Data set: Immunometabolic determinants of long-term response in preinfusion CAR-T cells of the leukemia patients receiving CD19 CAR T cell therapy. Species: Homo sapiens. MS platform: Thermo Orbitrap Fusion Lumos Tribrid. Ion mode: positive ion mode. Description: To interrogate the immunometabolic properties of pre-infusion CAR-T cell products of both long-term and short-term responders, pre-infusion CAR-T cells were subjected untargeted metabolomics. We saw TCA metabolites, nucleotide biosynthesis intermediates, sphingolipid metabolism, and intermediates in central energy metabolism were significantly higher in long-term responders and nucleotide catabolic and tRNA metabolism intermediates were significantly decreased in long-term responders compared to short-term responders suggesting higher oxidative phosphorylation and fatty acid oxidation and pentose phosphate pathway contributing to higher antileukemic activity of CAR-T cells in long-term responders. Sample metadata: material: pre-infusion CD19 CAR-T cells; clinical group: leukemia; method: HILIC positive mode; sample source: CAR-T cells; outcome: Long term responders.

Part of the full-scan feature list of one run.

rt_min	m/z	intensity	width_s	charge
5.73	186.9526	1.0e5	3	-
5.73	208.9345	9.7e4	3	-
5.73	200.9682	9.6e4	3	-
5.74	176.1394	2.9e5	6	-
5.74	178.2824	1.1e5	5	-
5.74	214.9837	9.5e4	3	-
5.74	367.0940	9.5e4	3	-
5.78	153.0902	8.7e5	5	1
5.78	117.1134	8.5e5	7	1
5.78	156.0066	2.8e5	3	-
5.78	531.2063	2.0e5	4	1
5.78	175.0286	1.8e5	3	-
5.78	247.1200	1.7e5	4	-
5.78	214.0597	1.6e5	3	-
5.78	343.1467	1.6e5	4	-
5.78	341.1497	1.5e5	4	-
5.78	237.0474	1.5e5	3	-
5.78	529.2089	1.4e5	4	-
5.78	291.1076	1.3e5	3	-
5.78	437.1766	1.1e5	4	-
5.78	158.0020	1.1e5	3	-
5.78	435.1794	1.1e5	10	-
5.78	249.1171	9.9e4	3	-
5.79	173.0331	5.2e5	3	-
5.79	197.0331	1.3e5	3	-
5.81	179.0353	9.6e4	4	-
5.83	131.1178	6.0e5	6	-
5.83	97.0759	3.4e5	4	-
5.84	112.0505	2.9e5	6	-
5.85	232.1544	1.8e5	4	-
5.85	352.2149	1.2e5	42	1
5.86	97.0759	4.3e5	2	-
5.86	191.0485	2.5e5	5	-
5.86	266.0748	1.9e5	5	-
5.86	235.0125	1.7e5	5	-
5.86	244.0929	1.5e5	6	-
5.87	100.0868	3.5e5	3	-
5.87	210.1004	1.6e5	22	-
5.89	114.1025	4.2e5	12	-
5.89	124.0523	3.4e5	20	-
5.89	200.9683	1.3e5	18	-
5.89	214.9837	1.2e5	9	-
5.90	97.0759	4.5e5	3	-
5.90	152.0473	3.4e5	49	-
5.91	101.0709	1.0e6	6	1
5.92	83.0603	6.4e5	9	-
5.93	71.0603	2.9e5	4	-
5.93	82.9448	1.4e5	11	-
5.95	118.1226	3.4e5	6	-
5.95	230.9165	2.0e5	8	-
5.96	208.9344	1.9e5	16	-
5.96	140.1182	1.4e5	7	-
5.96	154.0443	1.3e5	45	-
5.96	102.0913	1.1e5	7	-
5.97	103.0866	9.3e5	4	-
5.97	120.1019	3.1e5	5	-
5.97	367.0940	1.7e5	13	-
5.98	116.0818	1.2e5	12	-
5.98	144.0655	1.0e5	20	-
5.99	191.0849	1.5e5	6	-
5.99	386.9266	9.6e4	4	-
6.00	120.0808	7.7e5	4	-
6.00	89.0345	3.0e5	11	-
6.01	83.0603	6.4e5	5	-
6.01	326.9710	1.1e5	17	-
6.02	132.0524	9.0e5	4	-
6.02	121.0790	2.3e5	4	-
6.02	324.1838	2.0e5	42	-
6.02	171.1126	1.4e5	12	-
6.02	178.2858	1.1e5	3	-
6.02	167.0709	9.6e4	6	-
6.03	105.0608	4.4e5	4	-
6.04	395.1957	5.6e5	10	1
6.04	198.0874	1.1e5	9	-
6.04	515.0350	1.0e5	10	-
6.04	372.9790	9.9e4	13	-
6.05	101.0709	9.5e5	10	-
6.05	252.0197	6.9e5	41	-
6.05	115.0865	6.3e5	5	-
6.05	283.0306	3.8e5	10	-
6.05	393.1011	3.2e5	10	1
6.05	310.9790	2.2e5	9	-
6.05	199.9991	1.5e5	11	-
6.05	288.2535	1.2e5	16	-
6.05	454.1616	1.0e5	24	-
6.06	337.1427	4.3e5	19	-
6.06	205.0971	4.3e5	6	-
6.06	411.0739	3.3e5	9	-
6.06	422.1957	3.1e5	10	1
6.06	587.1825	1.2e5	4	-
6.06	249.0611	1.0e5	4	-
6.06	364.1422	1.0e5	20	-
6.06	249.0802	9.3e4	11	-
6.07	108.0524	9.5e5	8	-
6.07	92.0575	7.0e5	8	1
6.07	371.1191	5.1e5	8	-
6.07	188.0707	4.7e5	5	-
6.07	336.0491	4.0e5	7	1
6.07	120.0764	2.6e5	8	-
6.07	265.0578	2.6e5	9	-
